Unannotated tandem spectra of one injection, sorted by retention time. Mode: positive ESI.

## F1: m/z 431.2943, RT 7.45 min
#m/z | 相対強度
99.0255 | 896
116.0519 | 1194
146.0269 | 1743
149.0959 | 698
174.0238 | 1055
192.0358 | 746
203.1743 | 665
240.2685 | 2052
241.2733 | 886
245.0292 | 631
252.2691 | 833
253.2043 | 616
255.2241 | 746
281.2328 | 1113
282.2795 | 804
284.2388 | 2274
298.2573 | 10000
299.2572 | 2456
300.2551 | 1329
328.2856 | 1406
384.3459 | 578
431.2925 | 1898

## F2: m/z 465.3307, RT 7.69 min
#m/z | 相対強度
107.0506 | 671
123.1140 | 768
146.0569 | 782
149.0977 | 1786
151.0767 | 1052
159.0902 | 851
163.1143 | 720
164.9620 | 727
186.1211 | 678
188.0726 | 2734
194.8967 | 927
203.0222 | 699
208.0595 | 1031
225.0353 | 713
234.0256 | 699
309.1729 | 692
322.2599 | 3440
391.8165 | 844
403.7007 | 678
413.7958 | 844
419.2724 | 851
465.3309 | 10000

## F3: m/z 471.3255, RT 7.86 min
#m/z | 相対強度
90.0387 | 278
102.1067 | 264
114.0379 | 458
130.0527 | 381
140.0692 | 462
160.0421 | 815
165.0568 | 304
178.0573 | 278
206.0531 | 267
266.2842 | 2098
267.2841 | 803
281.2252 | 317
290.2772 | 379
291.2859 | 390
307.2417 | 742
324.2704 | 10000
325.2742 | 2032
326.2629 | 403
368.3208 | 1048
453.3155 | 365
454.2980 | 363
471.3218 | 3210

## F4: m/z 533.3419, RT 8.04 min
#m/z | 相対強度
116.0514 | 795
136.0746 | 2386
165.0534 | 1035
182.0812 | 783
190.0910 | 893
197.0813 | 804
222.0585 | 2576
257.0761 | 393
266.2847 | 2386
267.2832 | 834
278.2873 | 433
281.2301 | 995
307.2437 | 504
324.2728 | 10000
325.2776 | 2996
326.2659 | 647
384.3261 | 545
430.3340 | 2164
487.3393 | 573
488.3374 | 458
531.4256 | 470
533.3434 | 3672

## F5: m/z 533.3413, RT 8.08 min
#m/z | 相対強度
97.0133 | 369
109.1022 | 520
136.0745 | 1927
161.0609 | 413
165.0578 | 955
172.0384 | 484
182.0812 | 1852
190.0884 | 1399
197.0894 | 397
222.0590 | 900
266.2835 | 1898
267.2914 | 494
290.2836 | 798
308.2431 | 437
324.2712 | 10000
325.2766 | 2800
326.2737 | 549
335.2410 | 348
384.3236 | 1410
430.3286 | 1990
487.3343 | 588
533.3422 | 3169

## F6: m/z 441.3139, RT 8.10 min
#m/z | 相対強度
109.1003 | 886
121.1011 | 921
130.0329 | 1606
140.0696 | 561
158.0245 | 637
158.9929 | 570
223.9134 | 561
229.1927 | 690
266.2851 | 3391
267.2810 | 641
281.2283 | 632
292.2965 | 1790
296.2421 | 574
297.2298 | 685
307.2465 | 1046
324.2719 | 10000
325.2762 | 2573
338.3041 | 2444
353.2751 | 601
377.2731 | 601
424.2877 | 939
441.3138 | 2732

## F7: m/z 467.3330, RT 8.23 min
#m/z | 相対強度
119.0849 | 743
126.0919 | 1089
133.0999 | 591
135.1179 | 649
158.0630 | 2444
159.1205 | 1024
163.1494 | 660
167.0980 | 550
175.1487 | 1004
177.1632 | 674
201.1618 | 1004
203.0998 | 646
264.2703 | 3000
318.3159 | 1427
322.2578 | 10000
323.2571 | 1777
324.2701 | 983
325.2662 | 581
364.3234 | 1285
421.3219 | 931
449.3331 | 1000
467.3318 | 5566

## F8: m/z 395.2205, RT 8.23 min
#m/z | 相対強度
116.9874 | 1426
131.0008 | 2289
143.0020 | 1331
145.0169 | 1775
148.9630 | 2456
156.9776 | 1918
157.0150 | 1550
158.9965 | 2546
170.9951 | 3384
173.0115 | 2369
174.9908 | 10000
176.9858 | 3469
177.0041 | 3850
181.0512 | 1202
185.0110 | 1472
187.0252 | 1926
189.0054 | 5684
191.0177 | 1202
203.0212 | 1792
209.0839 | 1187
313.1662 | 1200
367.1971 | 1342

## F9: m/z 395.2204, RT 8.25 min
#m/z | 相対強度
116.9728 | 1832
131.0016 | 1539
145.0173 | 1578
148.9626 | 3838
156.9782 | 1990
161.0074 | 1632
170.9958 | 2416
171.0323 | 1465
173.0136 | 1791
174.9905 | 10000
176.9873 | 3303
177.0050 | 2822
181.0517 | 2893
185.0102 | 2668
189.0053 | 6509
191.0035 | 1270
191.0206 | 1332
193.0150 | 1313
195.0684 | 1462
203.0188 | 2192
313.1685 | 1300
367.1997 | 1311

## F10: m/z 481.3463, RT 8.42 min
#m/z | 相対強度
95.0883 | 534
97.0123 | 469
116.0573 | 546
140.1086 | 1188
140.9842 | 515
153.9905 | 351
158.9930 | 450
161.1359 | 534
172.0797 | 1426
173.0838 | 395
262.2525 | 777
264.2711 | 1903
288.2668 | 569
305.2310 | 762
322.2566 | 10000
323.2612 | 1927
324.2568 | 616
332.3353 | 819
378.3357 | 2546
379.3410 | 420
435.3414 | 835
481.3469 | 4897

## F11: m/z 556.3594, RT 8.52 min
#m/z | 相対強度
109.1010 | 1086
121.1020 | 878
135.1142 | 901
146.0606 | 1869
159.0925 | 1225
163.1508 | 1036
188.0714 | 10000
189.1625 | 1216
205.0964 | 2433
229.0989 | 1509
240.2703 | 1373
245.0786 | 1437
257.1006 | 1343
266.2840 | 4316
267.2877 | 901
284.2400 | 1279
324.2722 | 9878
325.2733 | 1495
397.3293 | 1833
411.3503 | 1014
453.3429 | 901
556.3538 | 4116

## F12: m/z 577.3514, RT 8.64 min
#m/z | 相対強度
86.0998 | 444
97.0092 | 462
114.0867 | 515
116.1071 | 408
121.1003 | 408
131.0911 | 444
163.0315 | 484
176.9030 | 404
186.0760 | 462
192.9635 | 444
195.1320 | 484
266.2867 | 444
288.1005 | 413
323.0491 | 408
324.2728 | 1025
363.1874 | 497
429.1373 | 488
437.3568 | 2100
473.3854 | 408
494.7137 | 439
575.4154 | 439
577.3539 | 10000

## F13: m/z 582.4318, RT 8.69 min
#m/z | 相対強度
97.0142 | 665
147.1127 | 654
192.9016 | 557
213.1738 | 588
264.2758 | 588
266.2872 | 2837
281.2327 | 557
307.2423 | 1866
320.3294 | 1528
324.2705 | 6616
325.2767 | 1738
336.2425 | 603
342.3127 | 552
352.2665 | 1181
353.2635 | 787
423.3440 | 10000
424.3459 | 2250
425.3473 | 864
437.3535 | 3359
438.3520 | 798
439.3647 | 557
451.3387 | 946

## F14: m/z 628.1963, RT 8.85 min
#m/z | 相対強度
223.0644 | 5591
224.0660 | 1561
225.0467 | 3408
281.0514 | 1350
285.0099 | 3076
286.0140 | 1041
297.0817 | 722
299.0651 | 4360
303.0199 | 1711
324.2718 | 792
341.0293 | 1064
342.0142 | 666
355.0689 | 10000
356.0681 | 1543
357.0669 | 1266
359.0230 | 1895
360.0296 | 1373
371.1064 | 1304
387.1351 | 633
429.0867 | 839
437.3606 | 1130
617.2461 | 675

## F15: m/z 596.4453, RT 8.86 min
#m/z | 相対強度
95.0907 | 667
131.0332 | 562
172.0820 | 689
266.2840 | 2405
273.2581 | 625
281.2224 | 630
307.2455 | 872
324.2717 | 3296
324.3003 | 1031
325.2755 | 1114
327.2042 | 584
334.3535 | 876
335.2456 | 790
335.3504 | 575
352.2753 | 826
353.2697 | 1201
437.3571 | 10000
438.3578 | 4802
439.3655 | 1283
465.3442 | 685
480.0755 | 616
596.4489 | 1031

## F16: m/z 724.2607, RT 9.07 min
#m/z | 相対強度
101.0724 | 331
241.1971 | 260
415.1062 | 335
667.1948 | 603
668.2145 | 272
669.2031 | 210
677.2278 | 286
683.2336 | 10000
684.2364 | 4121
685.2331 | 4580
686.2331 | 1451
687.2147 | 210
724.2512 | 210

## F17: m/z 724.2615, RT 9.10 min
#m/z | 相対強度
124.9385 | 256
133.0888 | 304
172.0304 | 261
223.0383 | 298
400.1613 | 256
415.1186 | 284
421.0268 | 368
510.9474 | 281
627.1659 | 306
628.1658 | 315
646.5116 | 281
667.2056 | 978
668.2366 | 360
669.2005 | 481
683.2355 | 10000
684.1793 | 337
684.2382 | 4360
685.2311 | 4705
685.4359 | 312
686.2426 | 1226
701.2422 | 399
722.4716 | 304

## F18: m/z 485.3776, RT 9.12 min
#m/z | 相対強度
86.0988 | 622
116.0178 | 511
116.0535 | 428
137.1357 | 441
140.1063 | 1031
149.0027 | 445
172.0790 | 662
173.0822 | 587
197.1111 | 498
242.0715 | 414
268.3024 | 3533
280.3021 | 511
283.2494 | 401
309.2649 | 538
310.2579 | 560
324.2574 | 441
326.2873 | 10000
327.2932 | 3284
330.9094 | 406
382.3685 | 1274
446.7588 | 428
485.3718 | 2231

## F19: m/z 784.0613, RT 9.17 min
#m/z | 相対強度
117.0921 | 10000
157.1255 | 3547
162.1374 | 3108
175.1358 | 8564
186.1265 | 3755
225.1383 | 3196
233.1717 | 5806
284.8167 | 4106
291.2103 | 3813
313.2034 | 5981
331.2191 | 5425
371.2511 | 3225
389.2449 | 6040
447.2850 | 7300
452.7175 | 3020
463.2464 | 3284
505.3268 | 9561
563.3868 | 6450
603.0531 | 2961
621.4509 | 4048
679.4672 | 6772
737.5031 | 3784

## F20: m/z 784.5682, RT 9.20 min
#m/z | 相対強度
117.0878 | 3479
157.1246 | 2585
158.1291 | 1895
175.1337 | 5811
223.9411 | 2040
249.1670 | 1895
251.1885 | 1840
313.2004 | 3752
314.2108 | 2205
329.1857 | 2788
331.1992 | 2240
332.1382 | 1913
342.8142 | 1949
389.2593 | 6304
429.3064 | 1931
444.8343 | 1858
447.2939 | 6211
463.2388 | 1803
505.3362 | 10000
563.3804 | 3733
571.6036 | 1931
737.5170 | 3152

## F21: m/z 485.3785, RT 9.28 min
#m/z | 相対強度
86.0976 | 930
87.0274 | 409
98.1015 | 404
101.0450 | 504
109.1047 | 396
172.0800 | 1729
268.3013 | 2456
269.3041 | 754
283.2437 | 316
292.2992 | 404
309.2637 | 412
326.2887 | 10000
327.2959 | 1033
328.0276 | 324
328.2878 | 438
336.3754 | 422
337.3655 | 398
382.3663 | 1378
383.3734 | 425
439.3644 | 576
440.3808 | 449
485.3753 | 2822

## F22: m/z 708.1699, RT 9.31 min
#m/z | 相対強度
127.0409 | 453
167.0525 | 683
217.8917 | 490
224.0664 | 1008
225.0435 | 510
226.0671 | 732
228.0190 | 494
284.8138 | 555
285.0128 | 889
286.0117 | 605
287.0044 | 798
296.7935 | 518
300.0634 | 1049
355.0693 | 1020
357.0723 | 1074
358.0688 | 1160
359.0565 | 420
374.0862 | 588
374.1153 | 629
431.0901 | 469
433.0834 | 498
708.1713 | 10000

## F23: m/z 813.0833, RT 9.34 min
#m/z | 相対強度
175.1323 | 5078
233.1726 | 3638
247.0992 | 2064
259.1512 | 2133
291.2084 | 2251
309.2236 | 2064
389.2525 | 8037
390.2754 | 3689
447.2932 | 10000
448.3000 | 2759
503.3194 | 2979
505.3365 | 6377
506.3376 | 2148
563.3760 | 7378
564.3829 | 2859
621.4161 | 4993
679.4674 | 6938
680.4638 | 5366
681.4700 | 2200
737.5107 | 6719
795.5493 | 2454
796.5457 | 3723

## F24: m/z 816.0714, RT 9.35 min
#m/z | 相対強度
117.0932 | 587
157.1228 | 608
175.1373 | 927
197.0652 | 535
215.1432 | 392
233.1740 | 760
356.1003 | 403
445.2772 | 420
447.2958 | 1223
448.2972 | 882
487.3184 | 448
505.3244 | 900
506.3402 | 403
563.3849 | 1421
564.3737 | 458
621.4193 | 1035
679.4656 | 882
737.5038 | 1177
738.5107 | 615
795.5496 | 657
796.5554 | 518
816.0618 | 10000

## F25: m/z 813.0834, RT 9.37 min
#m/z | 相対強度
175.1288 | 7583
185.0310 | 3315
186.1255 | 7446
197.1151 | 3533
233.1761 | 5488
291.2175 | 5679
313.1988 | 3235
331.1995 | 3125
389.2439 | 5654
445.2742 | 3613
446.2928 | 3396
447.2926 | 7310
505.3489 | 6738
506.3434 | 3669
563.3713 | 8179
621.4182 | 10000
622.4149 | 3289
679.4577 | 7363
680.4625 | 5464
737.4940 | 3342
739.5233 | 3533
795.5452 | 3452

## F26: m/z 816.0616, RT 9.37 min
#m/z | 相対強度
114.0688 | 552
175.1305 | 491
215.1375 | 746
233.1895 | 477
302.8199 | 477
331.2070 | 642
350.2692 | 656
389.2555 | 642
447.2954 | 2180
457.1530 | 453
479.1366 | 538
503.3559 | 547
505.3349 | 972
540.2059 | 505
563.3723 | 599
565.3801 | 533
571.0734 | 698
621.4272 | 921
679.4683 | 755
680.4680 | 1213
737.5004 | 1218
816.0618 | 10000

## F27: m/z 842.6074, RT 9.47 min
#m/z | 相対強度
87.0424 | 3308
99.0820 | 2471
117.0916 | 6470
175.1272 | 3750
177.1268 | 2206
209.0466 | 2206
233.1758 | 4839
234.1806 | 2383
369.3455 | 2676
389.2447 | 4500
390.2552 | 2573
447.2906 | 10000
448.2964 | 2220
505.3343 | 9219
563.3825 | 5854
564.3792 | 3765
621.4166 | 4543
656.3409 | 2014
679.4606 | 3838
680.4756 | 2515
737.5059 | 2825
738.5109 | 2089

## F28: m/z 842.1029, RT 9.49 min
#m/z | 相対強度
115.0728 | 2805
117.0918 | 8428
157.1238 | 4158
175.1308 | 3591
233.1763 | 3430
284.8157 | 2020
389.2546 | 6396
447.2978 | 6064
448.3023 | 2910
505.3373 | 10000
506.3371 | 1929
563.3818 | 3418
564.3777 | 3557
619.4075 | 1952
621.4193 | 8511
677.4390 | 2598
679.4639 | 7065
680.4593 | 3130
680.4969 | 2356
737.5026 | 7446
738.5051 | 2876
795.5453 | 5161

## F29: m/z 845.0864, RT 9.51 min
#m/z | 相対強度
117.0924 | 1100
175.1346 | 320
190.8983 | 349
233.1729 | 642
291.2155 | 332
389.2539 | 1230
390.2571 | 408
447.2922 | 1649
448.3086 | 358
505.3324 | 1143
520.9960 | 318
563.3743 | 1273
564.3787 | 602
621.4156 | 1671
623.4263 | 358
679.4638 | 1081
737.5026 | 1399
738.5141 | 529
795.5441 | 571
796.5688 | 379
843.5696 | 474
845.0863 | 10000

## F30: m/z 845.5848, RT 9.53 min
#m/z | 相対強度
175.1304 | 1690
177.1129 | 863
184.8888 | 1322
233.1746 | 1322
268.8215 | 845
284.8151 | 1424
332.2067 | 964
389.2536 | 1304
447.2933 | 2066
448.3017 | 1120
505.3396 | 1368
532.3448 | 927
561.3539 | 1001
563.3764 | 2039
564.3848 | 854
622.4149 | 1194
679.4649 | 1432
680.4811 | 1644
737.5030 | 2305
795.5326 | 1083
844.0637 | 890
845.5822 | 10000

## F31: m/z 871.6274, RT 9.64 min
#m/z | 相対強度
117.0893 | 3137
175.1419 | 4351
184.8880 | 3149
186.1236 | 3389
215.1483 | 2260
233.1731 | 2573
331.2110 | 3220
387.2391 | 2140
389.2489 | 6514
445.2763 | 2512
447.2918 | 3967
505.3395 | 5156
506.3271 | 2729
563.3749 | 10000
621.4100 | 5854
622.4261 | 3088
677.4510 | 2128
679.4590 | 6465
680.4824 | 2788
737.5031 | 9951
795.5476 | 4927
853.5859 | 5205

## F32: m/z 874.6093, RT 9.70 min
#m/z | 相対強度
87.0430 | 1692
116.0803 | 1365
175.1350 | 2740
176.1373 | 1195
284.8115 | 1365
389.2473 | 1985
446.3055 | 1375
447.3034 | 2649
487.3472 | 1139
505.3501 | 1263
563.3657 | 1161
595.8108 | 1173
621.4184 | 1399
622.4174 | 1601
679.4589 | 2335
735.4735 | 1161
737.4896 | 1534
795.5363 | 2447
795.5860 | 1747
853.5793 | 1251
872.5953 | 1635
874.6019 | 10000

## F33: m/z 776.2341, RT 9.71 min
#m/z | 相対強度
167.0575 | 1002
223.0639 | 4351
225.0416 | 1543
281.0526 | 1693
285.0106 | 2413
297.0825 | 903
299.0617 | 5728
300.0626 | 2559
301.0608 | 1119
303.0215 | 1536
341.0190 | 1442
355.0713 | 10000
356.0705 | 3735
357.0657 | 1434
359.0280 | 5439
360.0289 | 1632
361.0249 | 1093
371.1010 | 2996
373.0895 | 835
374.0859 | 1129
429.0891 | 2327
445.1238 | 796

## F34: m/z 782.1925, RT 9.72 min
#m/z | 相対強度
143.1083 | 820
179.1358 | 806
223.0661 | 1031
224.0662 | 779
225.0641 | 1619
226.0419 | 779
281.0570 | 1004
284.8146 | 918
285.0124 | 667
299.0761 | 833
300.0593 | 833
301.0562 | 1685
355.0703 | 1943
356.0674 | 2856
357.0693 | 1355
358.0723 | 1296
361.0239 | 1533
373.1026 | 1084
400.1829 | 654
429.0858 | 892
431.0973 | 720
782.1905 | 10000

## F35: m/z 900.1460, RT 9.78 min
#m/z | 相対強度
117.0910 | 6211
175.1324 | 5894
233.1778 | 5796
302.2048 | 2732
302.7130 | 3364
313.1958 | 2433
371.2386 | 3965
389.2538 | 4456
447.2919 | 6729
505.3403 | 8232
563.3746 | 6602
564.3820 | 2654
621.4180 | 10000
622.4214 | 4014
679.4684 | 6226
680.4708 | 4944
737.5021 | 3223
738.5025 | 4170
795.5488 | 7017
796.5394 | 2590
853.5806 | 3459
900.1451 | 3445

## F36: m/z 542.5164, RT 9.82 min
#m/z | 相対強度
97.1031 | 969
111.1196 | 1018
125.0947 | 801
131.0705 | 723
137.1339 | 1671
236.2433 | 864
240.2646 | 1503
252.2693 | 3933
253.2721 | 1580
254.2470 | 801
266.2882 | 1967
270.2803 | 8672
271.2829 | 1166
284.2951 | 1559
285.2937 | 773
296.2575 | 1102
302.3123 | 1039
312.2912 | 1102
506.4981 | 3525
507.4908 | 1418
524.5005 | 10000
525.5045 | 3638

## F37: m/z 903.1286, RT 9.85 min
#m/z | 相対強度
115.0773 | 1485
157.1058 | 916
175.1292 | 1448
284.8325 | 1173
285.8174 | 837
314.7552 | 788
429.3003 | 898
447.2913 | 1344
448.2974 | 929
449.3035 | 941
505.3419 | 1937
506.3404 | 873
563.3665 | 1338
564.3854 | 1191
621.4229 | 1496
629.7480 | 868
680.4599 | 1765
737.5077 | 1851
738.5033 | 1027
795.5533 | 1143
796.5524 | 1167
903.1248 | 10000

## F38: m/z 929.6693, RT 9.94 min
#m/z | 相対強度
108.0862 | 2690
117.0940 | 4602
157.1258 | 4583
175.1357 | 7271
231.1569 | 3276
233.1709 | 7046
235.1611 | 2898
389.2580 | 5986
390.2575 | 5547
505.3306 | 4016
506.3396 | 5547
561.3604 | 3276
563.3853 | 8315
564.3764 | 4944
621.4184 | 8032
622.4133 | 2859
679.4765 | 4355
737.5123 | 5566
738.5034 | 3560
795.5424 | 10000
854.5897 | 2954
911.6416 | 3276

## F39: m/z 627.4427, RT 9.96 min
#m/z | 相対強度
175.1348 | 2861
233.1692 | 1794
299.0623 | 3660
313.2021 | 2085
331.2098 | 2206
355.0674 | 1758
380.2518 | 3005
389.2494 | 7090
409.2677 | 4485
438.2900 | 4678
447.2934 | 9004
448.2913 | 1915
467.3146 | 2449
467.8067 | 1842
505.3366 | 10000
525.3508 | 2461
563.3749 | 7246
564.3751 | 2739
621.4185 | 9756
622.4283 | 4885
625.0334 | 2085
625.4860 | 2122

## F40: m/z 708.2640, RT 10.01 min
#m/z | 相対強度
133.0246 | 259
317.0389 | 297
333.0660 | 237
335.0454 | 205
383.0847 | 358
433.1224 | 567
471.3447 | 352
651.2114 | 930
652.2046 | 441
653.2116 | 570
667.2388 | 10000
667.7451 | 468
668.2416 | 3586
668.7437 | 645
669.2372 | 4294
669.7442 | 235
670.2289 | 1403
671.2097 | 330
685.2521 | 706
686.2496 | 234
687.2494 | 554
708.2632 | 374

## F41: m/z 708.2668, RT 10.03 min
#m/z | 相対強度
317.0356 | 293
335.0696 | 510
383.0886 | 305
415.1091 | 274
433.1217 | 302
471.3470 | 563
595.1428 | 298
611.1750 | 371
651.2059 | 1119
652.2287 | 292
653.2023 | 1003
667.2381 | 10000
667.7413 | 912
668.2413 | 3611
668.7434 | 878
669.2346 | 6714
670.2416 | 1416
671.2164 | 807
685.2552 | 1213
686.2559 | 375
687.2463 | 645
708.2662 | 507

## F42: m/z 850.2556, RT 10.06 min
#m/z | 相対強度
167.0562 | 886
223.0640 | 2358
225.0425 | 1042
281.0478 | 1356
285.0115 | 2290
297.0851 | 1259
299.0615 | 4346
300.0626 | 2649
303.0239 | 1348
341.0165 | 1205
355.0691 | 10000
356.0707 | 4373
357.0725 | 1681
359.0274 | 5752
360.0300 | 1672
371.1034 | 4490
372.1003 | 1643
373.0824 | 2074
429.0883 | 3057
430.0871 | 1993
445.1152 | 1020
447.1201 | 948

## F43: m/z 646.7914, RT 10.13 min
#m/z | 相対強度
117.0904 | 2896
175.1346 | 3176
313.2031 | 3062
371.2380 | 2905
380.2476 | 4241
389.2520 | 4448
409.2695 | 2500
410.2695 | 2084
438.2951 | 3345
438.7895 | 3042
445.2744 | 1719
447.2915 | 6782
467.8279 | 2188
496.3307 | 4490
503.3282 | 2020
505.3350 | 8262
506.3398 | 2302
563.3787 | 10000
564.3807 | 3635
574.8924 | 2458
621.4182 | 7603
622.4160 | 2020

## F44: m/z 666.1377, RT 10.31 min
#m/z | 相対強度
117.0946 | 4031
175.0342 | 2178
197.1169 | 1791
233.1837 | 1744
255.1570 | 1798
313.2003 | 3550
331.2115 | 2581
351.2245 | 2008
380.2451 | 2512
389.2507 | 8154
409.2713 | 3293
409.7697 | 1884
438.2827 | 2598
447.2967 | 6045
448.2967 | 2249
467.3076 | 2209
496.3303 | 1976
505.3355 | 6870
525.3689 | 1783
563.3824 | 4744
621.4224 | 10000
622.4275 | 2496

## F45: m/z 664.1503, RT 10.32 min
#m/z | 相対強度
117.0908 | 3101
136.0623 | 5518
175.1327 | 3477
233.1728 | 3372
268.8212 | 4019
284.8135 | 3281
313.2104 | 3528
389.2517 | 7998
390.2560 | 4302
438.7953 | 3862
447.2920 | 10000
448.3126 | 2559
467.3140 | 2971
496.3322 | 5166
505.3341 | 5322
506.3387 | 2998
525.3557 | 5054
554.3692 | 4109
563.3830 | 7495
564.3840 | 2727
621.4248 | 5259
622.4178 | 2507

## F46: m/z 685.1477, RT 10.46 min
#m/z | 相対強度
99.0837 | 3208
117.0918 | 2422
190.9043 | 2391
233.1802 | 4480
322.2001 | 2190
331.2094 | 2290
371.2364 | 2230
380.2435 | 2391
389.2520 | 6519
390.2657 | 2261
409.2677 | 5518
447.2936 | 10000
448.3028 | 3330
496.8279 | 1998
505.3334 | 6318
525.3521 | 2593
554.3849 | 2372
563.3746 | 7407
621.4165 | 6587
622.4185 | 2927
679.4629 | 7153
680.4642 | 3098

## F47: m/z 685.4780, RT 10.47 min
#m/z | 相対強度
117.0930 | 5264
175.1350 | 3914
313.2007 | 2637
331.2096 | 2373
351.2287 | 2600
380.2473 | 2820
389.2511 | 10000
390.2551 | 2216
409.2683 | 3179
438.2917 | 8623
447.2938 | 9028
448.2991 | 4055
467.3046 | 4543
496.3300 | 2871
505.3359 | 4956
506.3411 | 2935
525.3550 | 2312
563.3770 | 8618
564.3790 | 2329
621.4216 | 6304
679.4617 | 5571
680.4551 | 2803

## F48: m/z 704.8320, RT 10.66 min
#m/z | 相対強度
117.0920 | 2363
175.0362 | 2637
175.1339 | 4919
233.1758 | 3274
331.2109 | 4285
371.2437 | 2590
389.2504 | 7998
409.2635 | 5024
409.7694 | 3091
438.2916 | 2932
447.2951 | 7456
467.3086 | 4080
467.8074 | 2512
505.3310 | 9248
506.3406 | 3125
563.3857 | 9468
564.3745 | 3716
621.4187 | 10000
622.4192 | 3467
632.9378 | 2681
679.4679 | 6646
680.4675 | 2886

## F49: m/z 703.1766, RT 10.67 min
#m/z | 相対強度
117.0931 | 3484
175.1356 | 3845
186.1274 | 4324
233.1779 | 5078
313.2071 | 2443
371.2350 | 3042
380.2497 | 4263
389.2482 | 6118
438.2880 | 3101
445.2787 | 3186
447.2942 | 8960
467.3073 | 6802
467.8135 | 3306
496.3252 | 2922
505.3376 | 10000
525.8572 | 2502
563.3781 | 8359
564.3773 | 2993
603.4088 | 3137
621.4167 | 7246
679.4626 | 7114
680.4598 | 2659

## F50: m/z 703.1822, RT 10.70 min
#m/z | 相対強度
117.0883 | 3860
175.1306 | 5059
186.1235 | 3252
291.2178 | 2363
331.2067 | 2859
389.2540 | 4675
409.2641 | 2837
429.2942 | 2549
438.2878 | 2405
438.7931 | 2900
447.2981 | 9258
495.3253 | 2373
496.3342 | 3025
505.3334 | 2971
525.3464 | 2539
554.3667 | 3530
563.3719 | 3013
583.3963 | 2766
621.4257 | 5542
622.4237 | 3188
679.4656 | 10000
680.4661 | 3127

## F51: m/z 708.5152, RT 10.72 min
#m/z | 相対強度
269.1454 | 556
438.2852 | 556
439.2039 | 3530
439.2497 | 613
447.2980 | 756
467.3154 | 732
495.2657 | 8979
496.2769 | 2842
497.2776 | 679
551.3291 | 10000
552.3290 | 4333
553.3384 | 603
607.3921 | 7993
608.3928 | 3206
609.3943 | 1069
621.4255 | 746
663.4584 | 8071
664.4586 | 4058
700.8559 | 561
706.1511 | 8789
706.4839 | 8618
706.8214 | 5757

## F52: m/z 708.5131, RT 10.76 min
#m/z | 相対強度
241.9817 | 201
331.2118 | 231
383.1484 | 542
439.2087 | 2379
440.2103 | 527
495.2700 | 7681
496.2715 | 2676
497.2655 | 497
551.3296 | 10000
552.3328 | 3130
553.3394 | 585
607.3937 | 7212
608.3961 | 2979
609.4017 | 854
663.4570 | 5830
664.4570 | 2450
665.4590 | 761
679.4601 | 315
706.1457 | 1399
706.4775 | 1068
706.8176 | 1204

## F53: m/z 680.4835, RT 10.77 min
#m/z | 相対強度
195.0120 | 342
216.9289 | 436
227.9518 | 362
295.8901 | 375
322.9980 | 429
342.7759 | 496
383.1414 | 432
439.2033 | 1743
440.2087 | 1425
495.2649 | 10000
496.2711 | 1465
497.2759 | 915
523.9030 | 298
551.3293 | 7290
552.3354 | 2600
553.3363 | 895
607.3940 | 4692
608.3937 | 1692
609.3973 | 603
663.4575 | 2803
664.4607 | 1119
665.4564 | 355

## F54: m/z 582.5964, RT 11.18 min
#m/z | 相対強度
132.9928 | 419
175.0361 | 305
176.0659 | 717
185.0339 | 288
254.2448 | 261
277.9721 | 212
281.2957 | 2117
282.2781 | 10000
283.2839 | 1616
298.8990 | 204
299.3065 | 4912
300.3123 | 404
310.3094 | 271
313.9351 | 227
337.9573 | 278
354.9815 | 237
398.1626 | 264
537.1883 | 227
537.5314 | 917
538.5364 | 658

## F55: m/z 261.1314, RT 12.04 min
#m/z | 相対強度
126.0555 | 595
128.0641 | 583
135.0898 | 732
149.0633 | 651
151.0786 | 490
162.0482 | 676
170.9975 | 608
175.1352 | 502
178.1167 | 552
178.1673 | 576
189.0894 | 502
192.8775 | 608
194.0193 | 595
206.1215 | 638
207.1312 | 738
261.1312 | 10000

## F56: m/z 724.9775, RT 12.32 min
#m/z | 相対強度
215.9168 | 247
561.0023 | 258
582.0126 | 986
583.0167 | 360
602.0211 | 743
619.9337 | 241
622.0276 | 300
637.9391 | 383
639.9494 | 241
661.9413 | 341
663.9396 | 365
681.9543 | 1465
683.9532 | 2659
685.9457 | 986
701.9595 | 10000
702.9614 | 1556
703.9578 | 3665
704.9704 | 242
706.0033 | 231
711.9532 | 1388
713.9581 | 320
724.9865 | 341

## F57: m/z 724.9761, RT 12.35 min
#m/z | 相対強度
129.1037 | 287
562.0020 | 287
582.0240 | 814
602.0261 | 377
619.9448 | 231
622.0245 | 300
637.9434 | 432
639.9375 | 231
663.9413 | 289
681.9576 | 1204
682.9620 | 316
683.9570 | 1902
684.9543 | 247
685.9556 | 697
701.8889 | 221
701.9603 | 10000
702.9613 | 1469
703.9615 | 4912
704.9617 | 465
711.9584 | 1534
712.9740 | 280
713.9527 | 569

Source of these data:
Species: Mus musculus
Instrument: impact
Material: caecum tissue
Health: healthy
Extract: methanol-water (1:1)
Method: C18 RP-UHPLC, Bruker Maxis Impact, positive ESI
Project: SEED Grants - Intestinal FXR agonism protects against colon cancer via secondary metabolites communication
